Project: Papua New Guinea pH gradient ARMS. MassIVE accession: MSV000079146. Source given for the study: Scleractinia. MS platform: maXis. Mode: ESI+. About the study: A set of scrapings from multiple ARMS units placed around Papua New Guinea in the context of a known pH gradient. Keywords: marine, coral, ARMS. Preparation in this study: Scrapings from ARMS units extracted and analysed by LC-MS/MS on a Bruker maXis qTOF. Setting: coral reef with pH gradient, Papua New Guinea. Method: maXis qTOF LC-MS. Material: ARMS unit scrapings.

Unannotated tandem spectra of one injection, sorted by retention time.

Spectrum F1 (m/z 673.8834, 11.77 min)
226.951 100%,
265.961 79%,
200.953 43%,
158.964 34%,
378.918 24%,
472.902 20%,
362.926 18%,
447.878 17%,
198.979 16%,
360.299 16%,
511.905 16%,
243.947 16%,
566.891 16%,
443.921 15%

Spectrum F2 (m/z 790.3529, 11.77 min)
226.952 100%,
362.923 48%,
430.910 34%,
294.939 24%,
447.904 23%,
651.869 23%,
515.896 22%,
770.834 21%,
566.876 20%,
158.967 19%,
470.074 16%,
583.859 15%,
652.856 15%,
295.955 15%

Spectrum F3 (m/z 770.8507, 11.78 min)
226.953 100%,
362.928 67%,
430.916 44%,
294.941 22%,
158.966 16%,
363.929 9%,
498.896 7%,
634.877 6%,
566.900 6%,
227.956 5%,
431.911 5%,
702.866 4%,
159.967 4%,
364.931 3%

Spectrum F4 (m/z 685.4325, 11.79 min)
685.436 100%,
158.968 37%,
226.953 34%,
465.218 20%,
265.966 18%,
197.982 14%,
362.932 13%,
683.653 13%,
558.857 12%,
298.919 12%,
202.989 11%,
343.130 11%,
175.957 11%,
358.140 10%

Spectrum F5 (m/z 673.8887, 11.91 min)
226.952 100%,
200.951 92%,
158.967 71%,
265.964 36%,
336.929 21%,
404.917 21%,
129.991 15%,
249.157 15%,
334.955 15%,
362.920 13%,
671.521 12%,
430.908 11%,
515.897 11%,
333.963 11%

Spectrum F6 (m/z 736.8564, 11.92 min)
226.951 100%,
430.914 47%,
362.928 43%,
702.871 34%,
634.871 25%,
566.892 23%,
158.965 17%,
431.922 15%,
498.908 12%,
734.536 11%,
463.147 10%,
591.496 10%,
294.942 9%,
413.331 9%

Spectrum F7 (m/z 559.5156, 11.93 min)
559.521 100%,
226.952 16%,
216.923 13%,
158.963 10%,
352.907 8%,
175.949 6%,
353.160 6%,
420.878 6%,
516.530 6%,
312.010 5%,
235.001 5%,
416.980 5%,
140.958 5%,
218.922 5%

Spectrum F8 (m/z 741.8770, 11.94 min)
265.963 100%,
226.952 72%,
158.965 61%,
200.951 47%,
430.919 38%,
336.925 36%,
401.954 28%,
469.920 25%,
294.941 23%,
353.126 22%,
260.983 18%,
711.149 17%,
443.948 17%,
611.532 16%

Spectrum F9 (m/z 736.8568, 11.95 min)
226.950 100%,
430.916 42%,
566.892 29%,
702.862 27%,
498.902 20%,
158.964 19%,
362.924 19%,
294.937 16%,
634.878 14%,
242.937 13%,
499.893 13%,
363.925 12%,
177.123 11%,
159.972 10%

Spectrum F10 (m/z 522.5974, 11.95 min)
522.600 100%,
520.444 7%,
347.022 6%,
158.965 6%,
226.956 6%,
521.011 6%,
455.218 6%,
271.317 5%,
214.987 5%,
252.969 5%,
317.990 5%,
387.159 4%,
455.163 4%,
204.975 4%

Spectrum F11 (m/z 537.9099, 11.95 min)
200.952 100%,
226.956 46%,
282.278 38%,
129.986 34%,
265.958 24%,
158.963 23%,
281.294 16%,
307.966 16%,
230.930 15%,
255.053 15%,
434.903 14%,
535.322 14%,
283.282 13%,
368.877 13%

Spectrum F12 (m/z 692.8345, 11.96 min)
226.951 100%,
216.920 34%,
362.926 32%,
502.871 25%,
265.961 23%,
294.941 20%,
401.943 18%,
242.916 17%,
271.159 16%,
498.917 16%,
352.908 16%,
135.002 15%,
284.906 15%,
325.037 15%
